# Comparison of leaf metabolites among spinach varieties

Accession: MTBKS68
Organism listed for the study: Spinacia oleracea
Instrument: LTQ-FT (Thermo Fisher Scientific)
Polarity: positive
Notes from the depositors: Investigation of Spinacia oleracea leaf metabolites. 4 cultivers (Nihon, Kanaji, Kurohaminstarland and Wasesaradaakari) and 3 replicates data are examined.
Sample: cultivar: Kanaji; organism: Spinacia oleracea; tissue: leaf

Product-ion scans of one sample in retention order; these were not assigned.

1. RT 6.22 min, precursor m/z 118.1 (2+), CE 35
58.2 / 76;
59.3 / 100;
118.3 / 11

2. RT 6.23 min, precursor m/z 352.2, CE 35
118.3 / 3;
235.1 / 100

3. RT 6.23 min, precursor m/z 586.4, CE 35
235.3 / 18;
279.4 / 1;
351.7 / 56;
352.5 / 1;
468.9 / 100;
568.6 / 4

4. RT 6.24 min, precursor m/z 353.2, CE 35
118.3 / 2;
226.3 / 2;
235.1 / 88;
236.2 / 100;
334.6 / 1

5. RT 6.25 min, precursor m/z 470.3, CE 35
235.0 / 23;
236.3 / 15;
352.0 / 27;
352.9 / 100

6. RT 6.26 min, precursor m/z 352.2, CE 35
118.3 / 3;
235.1 / 100

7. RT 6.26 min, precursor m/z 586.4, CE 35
235.2 / 13;
250.0 / 2;
325.7 / 1;
351.7 / 51;
352.5 / 2;
467.6 / 3;
468.8 / 100;
494.4 / 2

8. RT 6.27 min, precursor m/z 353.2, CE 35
118.3 / 3;
119.4 / 4;
235.1 / 72;
236.1 / 100;
308.0 / 1

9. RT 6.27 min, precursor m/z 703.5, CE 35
351.5 / 100;
636.1 / 47

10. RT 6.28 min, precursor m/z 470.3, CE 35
235.2 / 32;
236.2 / 39;
352.0 / 69;
353.0 / 100

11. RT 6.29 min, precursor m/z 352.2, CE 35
118.3 / 3;
235.1 / 100

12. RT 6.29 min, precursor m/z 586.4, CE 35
207.2 / 2;
235.0 / 11;
241.3 / 1;
277.3 / 2;
351.3 / 10;
351.9 / 30;
355.5 / 3;
449.3 / 1;
468.9 / 100;
567.7 / 1

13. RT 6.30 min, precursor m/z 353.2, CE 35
118.4 / 1;
119.3 / 2;
177.1 / 7;
235.1 / 46;
236.2 / 100;
271.0 / 2;
307.9 / 1

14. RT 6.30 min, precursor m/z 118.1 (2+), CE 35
58.4 / 80;
59.4 / 100;
118.3 / 21

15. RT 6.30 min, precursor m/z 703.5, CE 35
527.0 / 17;
549.4 / 100;
564.9 / 50;
584.9 / 27;
585.9 / 38

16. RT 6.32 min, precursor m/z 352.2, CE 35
118.3 / 3;
235.1 / 100

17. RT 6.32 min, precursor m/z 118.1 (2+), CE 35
58.3 / 89;
59.4 / 100;
118.3 / 14

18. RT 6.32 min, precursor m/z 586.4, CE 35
186.2 / 8;
235.1 / 6;
305.2 / 6;
311.4 / 14;
341.6 / 5;
351.6 / 18;
360.6 / 5;
364.2 / 8;
423.1 / 8;
424.2 / 5;
432.4 / 11;
468.9 / 100;
494.4 / 12;
571.0 / 5

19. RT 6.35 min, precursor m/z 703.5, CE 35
215.0 / 9;
274.9 / 34;
389.2 / 25;
527.1 / 63;
537.0 / 100;
541.1 / 21;
583.1 / 6;
585.1 / 21;
614.7 / 55;
685.0 / 68;
686.5 / 27

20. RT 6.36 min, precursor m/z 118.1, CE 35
58.4 / 59;
59.4 / 100;
72.3 / 1;
100.3 / 4;
118.3 / 13

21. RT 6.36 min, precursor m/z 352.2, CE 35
118.3 / 13;
176.2 / 8;
223.2 / 9;
231.0 / 12;
235.1 / 100;
262.1 / 16;
267.5 / 5;
269.2 / 6;
282.2 / 6;
306.1 / 67;
311.3 / 12;
320.1 / 14;
334.3 / 9;
338.1 / 5

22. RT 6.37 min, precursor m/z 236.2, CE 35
86.3 / 46;
87.3 / 4;
118.2 / 100;
119.2 / 37;
132.2 / 7;
133.3 / 2;
166.3 / 1;
218.2 / 2

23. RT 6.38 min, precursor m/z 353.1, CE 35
207.1 / 7;
235.2 / 100;
243.4 / 14;
249.2 / 12;
260.2 / 5;
261.2 / 25;
263.3 / 13;
306.0 / 6;
307.1 / 39;
308.1 / 33;
311.1 / 13;
325.1 / 6;
335.6 / 10;
336.9 / 6

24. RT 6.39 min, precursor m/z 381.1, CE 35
201.1 / 33;
219.1 / 43;
291.2 / 8;
312.0 / 20;
313.0 / 100;
345.3 / 2;
363.3 / 12

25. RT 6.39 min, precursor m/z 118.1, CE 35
58.4 / 99;
59.3 / 100;
118.2 / 36

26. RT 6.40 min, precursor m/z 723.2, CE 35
325.7 / 35;
378.1 / 100;
380.9 / 12;
396.9 / 58;
440.6 / 94;
687.2 / 9;
705.2 / 15

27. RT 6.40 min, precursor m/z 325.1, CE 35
127.2 / 3;
145.1 / 6;
162.9 / 8;
212.2 / 3;
244.1 / 2;
253.1 / 3;
258.5 / 4;
259.2 / 2;
268.2 / 100;
269.2 / 16;
271.1 / 10;
287.8 / 2;
288.8 / 30;
306.9 / 4

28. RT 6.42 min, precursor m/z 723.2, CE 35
440.8 / 100;
500.4 / 5;
501.1 / 32;
665.8 / 69

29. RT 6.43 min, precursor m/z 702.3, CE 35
628.3 / 100

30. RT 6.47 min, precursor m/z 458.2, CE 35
295.0 / 72;
324.8 / 100;
422.2 / 24;
440.1 / 39
